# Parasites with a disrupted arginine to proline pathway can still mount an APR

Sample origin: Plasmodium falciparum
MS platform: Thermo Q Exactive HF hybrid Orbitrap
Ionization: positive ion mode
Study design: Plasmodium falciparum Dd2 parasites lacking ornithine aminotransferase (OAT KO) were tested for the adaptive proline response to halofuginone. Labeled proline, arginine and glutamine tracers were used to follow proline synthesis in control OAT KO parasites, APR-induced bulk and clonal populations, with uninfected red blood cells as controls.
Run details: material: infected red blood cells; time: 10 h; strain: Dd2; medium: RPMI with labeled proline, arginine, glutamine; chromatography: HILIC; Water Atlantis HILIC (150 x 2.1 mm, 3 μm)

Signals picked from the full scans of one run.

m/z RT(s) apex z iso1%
103.131 79 6.8e5 - -
141.000 79 3.9e5 - -
118.065 80 5.0e5 - -
201.232 80 1.8e6 - -
125.090 80 1.2e6 - -
100.075 80 2.9e6 - -
273.090 80 8.2e5 1 20
196.169 81 3.1e6 - -
125.090 81 1.2e6 - -
216.085 81 6.2e5 - -
408.367 82 4.8e5 - -
100.075 82 3.0e6 1 6
186.221 83 1.1e6 - -
197.173 83 4.7e5 - -
265.003 84 3.0e6 1 3
196.169 84 3.5e6 - -
100.075 84 3.2e6 - -
201.232 84 1.6e6 - -
153.077 84 4.6e5 - -
194.154 84 3.9e5 - -
158.027 85 1.1e6 - -
141.000 85 4.0e5 - -
171.185 85 6.3e5 - -
100.075 85 3.4e6 - -
195.087 85 1.3e6 - -
186.221 85 1.1e6 - -
201.232 86 1.3e6 - -
158.027 86 8.9e5 - -
125.090 87 1.4e6 - -
103.131 87 4.7e5 - -
158.027 88 1.0e6 - -
197.173 88 4.5e5 - -
100.075 88 3.0e6 - -
74.096 89 3.2e6 - -
196.169 89 3.2e6 - -
265.003 89 6.3e5 - -
74.096 89 3.1e6 - -
201.232 89 1.2e6 - -
158.027 90 1.1e6 - -
216.085 90 6.0e5 - -
141.000 90 4.2e5 - -
250.987 91 1.1e6 - -
186.221 91 9.4e5 - -
128.143 91 4.6e5 - -
125.090 91 1.5e6 - -
171.185 91 3.9e5 - -
74.096 92 2.7e6 - -
186.221 92 9.6e5 - -
158.027 92 1.0e6 - -
141.000 92 3.8e5 - -
186.221 92 9.6e5 - -
195.087 93 1.2e6 - -
196.169 94 3.4e6 1 1
186.221 94 9.4e5 - -
201.232 94 9.1e5 - -
100.075 95 2.9e6 - -
74.096 95 1.9e6 - -
158.027 95 1.1e6 - -
199.189 95 4.8e5 - -
102.128 96 3.2e6 - -
201.232 96 8.4e5 - -
186.221 96 9.2e5 - -
196.169 96 3.1e6 - -
279.092 96 5.9e5 - -
186.221 97 8.8e5 - -
199.189 97 4.7e5 - -
102.128 98 2.9e6 - -
279.092 98 5.6e5 - -
74.096 98 1.5e6 - -
102.128 98 2.8e6 - -
125.090 98 1.3e6 - -
158.027 98 9.6e5 - -
74.096 99 1.3e6 - -
198.185 99 3.4e6 - -
640.587 100 7.8e5 1 49
684.201 100 4.8e5 1 59
636.555 100 2.8e6 1 43
638.570 100 2.5e6 1 46
660.555 100 1.9e6 1 44
662.571 100 9.5e5 1 45
686.570 100 9.2e5 1 47
684.554 100 5.6e5 1 46
341.304 100 5.4e5 - -
688.586 100 4.8e5 1 45
125.090 101 1.3e6 1 4
658.539 101 1.1e6 1 47
635.542 101 8.2e5 - -
663.452 101 9.7e5 1 43
536.165 101 6.0e5 - -
610.182 101 6.0e5 1 45
339.288 102 2.1e6 1 23
634.539 102 2.0e6 - -
612.555 102 1.0e6 1 43
610.539 102 9.0e5 1 41
337.273 102 4.7e5 1 26
149.023 102 1.0e6 - -
632.523 102 6.6e5 - -
198.185 102 3.5e6 - -
196.169 102 2.7e6 - -
196.169 103 2.7e6 - -
682.361 104 1.8e6 1 36
463.331 104 1.2e6 1 31
447.346 104 1.1e6 1 31
409.182 104 8.1e5 1 19
72.702 104 3.9e5 - -
149.023 104 2.7e6 1 9
74.096 104 9.5e5 - -
371.314 104 7.9e5 1 24
363.252 104 7.8e5 1 23
421.284 105 1.1e6 1 32
383.330 105 2.3e6 1 30
196.169 106 2.8e6 - -
171.138 106 1.2e6 1 12
530.441 106 4.8e5 1 38
529.428 106 4.3e5 1 13
403.304 106 4.2e5 1 29
526.410 106 4.5e5 1 37
149.023 107 2.1e6 - -
251.046 107 6.3e5 1 14
172.115 107 1.8e6 1 12
528.425 107 1.3e6 - -
502.409 107 9.0e5 1 29
198.185 108 3.6e6 - -
163.075 108 1.4e6 - -
313.142 108 4.5e5 - -
279.158 108 4.5e5 - -
343.153 108 4.3e5 1 21
116.053 108 5.1e5 - -
713.653 109 5.3e5 1 44
531.407 109 2.8e6 1 29
512.300 109 1.8e6 1 28
447.382 109 1.6e6 1 33
546.284 109 1.1e6 1 36
683.606 109 6.3e5 1 48
325.200 109 5.2e5 1 19
327.077 109 5.1e5 1 21
478.315 109 4.9e5 1 25
229.143 109 4.6e5 1 14
76.179 109 4.4e5 - -
269.174 109 4.1e5 1 14
307.226 109 3.8e5 1 23
325.236 109 5.2e5 1 23
198.185 110 3.5e6 - -
657.591 110 2.3e6 1 44
730.680 110 7.7e5 1 49
339.288 111 2.3e6 1 22
638.570 111 1.6e6 1 38
149.096 111 1.3e6 1 13
612.554 111 1.2e6 1 36
313.273 111 1.2e6 1 16
636.555 111 1.1e6 - -
707.604 111 7.8e5 - -
610.538 111 6.2e5 1 42
182.962 111 4.0e5 - -
431.094 111 4.0e5 1 31
367.335 111 4.0e5 - -
385.345 111 3.9e5 1 25
438.226 111 3.9e5 1 35
250.987 111 1.7e6 - -
270.278 111 7.3e5 1 16
640.587 111 5.7e5 1 47
223.988 111 1.3e6 1 7
421.316 111 7.0e5 - -
376.258 111 7.0e5 1 25
393.285 112 1.6e6 1 25
729.648 112 4.5e5 - -
277.127 113 2.0e6 - -
135.080 113 1.3e6 - -
203.091 113 7.5e5 1 11
449.148 113 8.4e5 1 20
157.049 113 6.7e5 - -
699.601 113 6.2e5 1 51
522.237 113 4.4e5 1 25
723.599 114 1.3e6 1 56
674.642 114 4.7e5 1 47
77.956 114 1.4e6 - -
746.675 114 1.3e6 1 47
78.067 114 6.6e5 - -
175.402 114 4.0e5 - -
196.169 114 2.9e6 - -
77.957 114 8.5e5 - -
78.068 114 4.1e5 - -
98.984 114 8.8e5 - -
284.294 114 4.5e5 1 21
670.610 114 4.3e5 1 56
267.171 115 2.2e6 1 13
211.109 115 5.3e5 - -
198.185 115 3.7e6 - -
630.617 115 3.2e6 1 47
628.601 115 1.6e6 1 47
620.596 115 9.5e5 1 42
622.612 115 8.8e5 1 41
650.644 115 5.1e5 - -
651.648 115 4.1e5 1 21
156.138 115 6.4e5 1 11
174.149 115 5.6e5 - -
602.586 115 3.8e5 1 44
196.169 116 3.0e6 - -
77.957 116 5.0e5 - -
210.112 116 4.0e5 - -
119.086 116 7.0e5 - -
178.086 116 5.0e5 1 13
641.259 117 1.2e6 1 37
401.340 117 8.4e5 1 25
182.154 117 4.4e5 - -
566.549 117 8.3e5 1 47
135.080 117 1.8e6 - -
568.565 117 8.4e5 1 47
115.075 117 7.5e5 - -
139.075 117 4.7e5 - -
186.221 117 1.1e6 - -
611.248 117 4.1e5 - -
493.217 117 4.0e5 1 22
520.508 118 2.7e6 1 35
536.503 118 4.6e5 1 43
107.085 118 1.0e6 - -
163.075 118 6.8e5 - -
540.535 118 6.2e5 1 35
135.080 118 3.5e6 - -
158.027 118 1.5e6 - -
163.075 119 7.5e5 - -
431.094 119 5.1e5 1 32
239.127 119 4.8e5 1 17
295.117 119 2.1e6 1 17
637.622 119 1.0e6 1 42
118.065 119 8.1e5 1 12
453.166 119 4.7e5 1 27
397.200 120 2.3e6 1 28
107.085 120 1.8e6 1 8
103.801 120 1.3e6 - -
103.802 120 1.2e6 - -
133.065 120 8.9e5 - -
488.300 120 7.5e5 1 37
108.058 120 7.0e5 - -
108.059 120 5.9e5 - -
91.054 120 1.7e6 1 11
105.070 120 4.3e5 - -
244.190 120 1.2e6 1 14
226.180 121 1.9e6 1 16
383.325 121 1.4e6 1 24
100.075 121 3.0e6 - -
356.278 121 1.4e6 1 28
247.226 121 6.3e5 1 19
209.153 121 4.3e5 - -
420.346 122 4.6e5 - -
192.138 122 1.3e6 1 13
269.128 122 1.1e6 - -
196.169 123 3.2e6 - -
74.096 123 1.1e6 - -
283.050 123 5.6e5 - -
310.060 123 3.1e6 1 5
237.992 123 1.2e6 - -
223.976 123 8.7e5 - -
284.294 123 7.9e5 1 21
501.988 123 6.9e5 - -
338.092 123 6.4e5 - -
399.320 123 6.2e5 1 27
266.000 123 4.8e5 - -
100.075 123 3.0e6 - -
354.336 123 2.7e6 1 21
256.117 123 9.0e5 - -
446.216 124 3.0e6 1 27
429.190 124 3.0e6 1 24
474.248 124 5.9e5 1 30
224.091 124 5.5e5 - -
717.612 124 1.1e6 1 50
228.232 124 9.4e5 1 17
249.205 124 8.1e5 1 16
133.065 124 5.9e5 - -
350.325 124 4.5e5 - -
397.378 124 4.0e5 - -
294.227 125 6.5e5 1 21
277.200 125 8.9e5 1 17
171.138 125 8.7e5 1 14
336.310 125 7.3e5 1 17
197.173 125 4.7e5 - -
256.263 125 3.9e5 - -
445.185 125 1.2e6 1 27
462.211 125 1.2e6 1 27
319.283 125 5.3e5 1 19
414.320 125 4.4e5 1 25
307.247 125 4.1e5 - -
194.154 125 3.9e5 - -
75.737 125 5.2e5 - -
199.180 126 3.1e6 - -
400.305 126 2.5e6 1 22
291.252 126 1.4e6 1 21
308.279 126 1.2e6 1 19
109.101 126 7.2e5 - -
366.299 126 6.8e5 1 21
183.113 126 5.9e5 - -
225.148 126 5.4e5 - -
383.278 126 4.3e5 - -
123.081 126 1.8e6 1 14
279.179 126 5.6e5 - -
141.091 126 5.4e5 - -
169.086 126 5.4e5 - -
235.190 126 4.7e5 - -
394.352 126 4.7e5 1 27
233.174 126 4.5e5 - -
181.122 126 4.2e5 - -
336.325 126 3.3e6 1 22
279.093 126 2.1e6 - -
444.331 126 1.9e6 1 27
297.132 126 1.7e6 1 15
183.078 126 1.6e6 - -
195.087 126 1.2e6 - -
172.169 126 1.2e6 - -
324.289 126 8.8e5 1 25
293.195 126 7.9e5 - -
370.330 126 7.8e5 1 22
101.060 126 7.7e5 - -
345.143 126 6.9e5 1 17
458.347 126 5.8e5 1 30
375.154 126 5.7e5 - -
298.273 126 5.4e5 1 21
251.164 126 5.3e5 - -
211.169 126 5.2e5 - -
121.101 126 5.2e5 - -
380.336 126 5.1e5 - -
329.149 126 5.1e5 - -
235.153 126 5.1e5 - -
350.304 126 5.0e5 - -
153.077 126 4.6e5 - -
476.263 126 4.6e5 - -
111.080 126 4.6e5 - -
137.096 126 4.3e5 - -
424.362 126 4.0e5 - -
256.226 126 3.9e5 - -
328.320 126 3.2e6 1 21
255.112 126 2.8e6 - -
448.232 126 2.4e6 1 27
326.304 126 2.3e6 1 21
163.133 126 2.3e6 1 8
431.205 126 2.0e6 1 24
488.357 126 1.1e6 1 28
282.278 126 7.7e5 1 23
155.106 126 6.1e5 - -
368.315 126 5.4e5 1 30
107.070 126 4.9e5 - -
347.159 126 4.2e5 - -
348.289 126 3.7e5 - -
244.190 127 2.4e6 1 18
214.180 127 1.7e6 1 11
333.144 127 1.4e6 1 21
361.138 127 1.3e6 1 24
97.065 127 8.7e5 - -
172.133 127 7.6e5 - -
599.502 127 6.9e5 1 40
377.170 127 5.0e5 - -
532.384 127 4.8e5 1 29
438.378 127 4.4e5 1 23
280.263 127 4.0e5 - -
212.091 127 3.8e5 - -
502.373 127 3.8e5 1 29
226.180 127 3.0e6 1 16
301.117 127 2.9e6 1 21
603.534 127 1.9e6 1 51
171.149 127 1.8e6 1 10
601.518 127 1.5e6 1 42
181.026 127 1.4e6 - -
577.518 127 1.1e6 1 41
575.502 127 8.0e5 1 38
183.101 127 7.0e5 - -
95.085 127 6.8e5 - -
212.164 127 6.2e5 - -
167.106 127 5.9e5 - -
242.211 127 5.6e5 - -
193.159 127 4.7e5 - -
377.044 127 4.0e5 - -
316.284 127 4.0e5 - -
230.102 127 3.8e5 - -
147.931 127 1.8e6 - -
149.931 127 1.6e6 - -
190.957 127 1.3e6 - -
313.273 127 1.2e6 1 27
211.133 127 1.1e6 1 15
229.143 127 5.0e5 - -
638.570 127 4.9e5 1 51
153.091 127 4.8e5 - -
341.304 127 4.1e5 1 22
217.107 127 4.1e5 - -
188.957 127 1.5e6 - -
339.288 127 1.0e6 1 22
696.141 127 4.2e5 1 39
401.340 127 3.9e5 - -
207.159 128 1.0e6 1 12
158.027 128 1.7e6 - -
118.065 129 8.5e5 1 10
369.351 129 6.9e5 - -
728.168 129 8.4e5 1 42
158.027 130 2.0e6 1 7
216.085 130 9.8e5 - -
141.000 130 7.2e5 - -
713.065 131 6.8e5 - -
336.052 131 6.6e5 - -
499.056 131 5.2e5 - -
338.049 131 1.3e6 - -
340.046 131 1.0e6 - -
446.053 131 8.0e5 - -
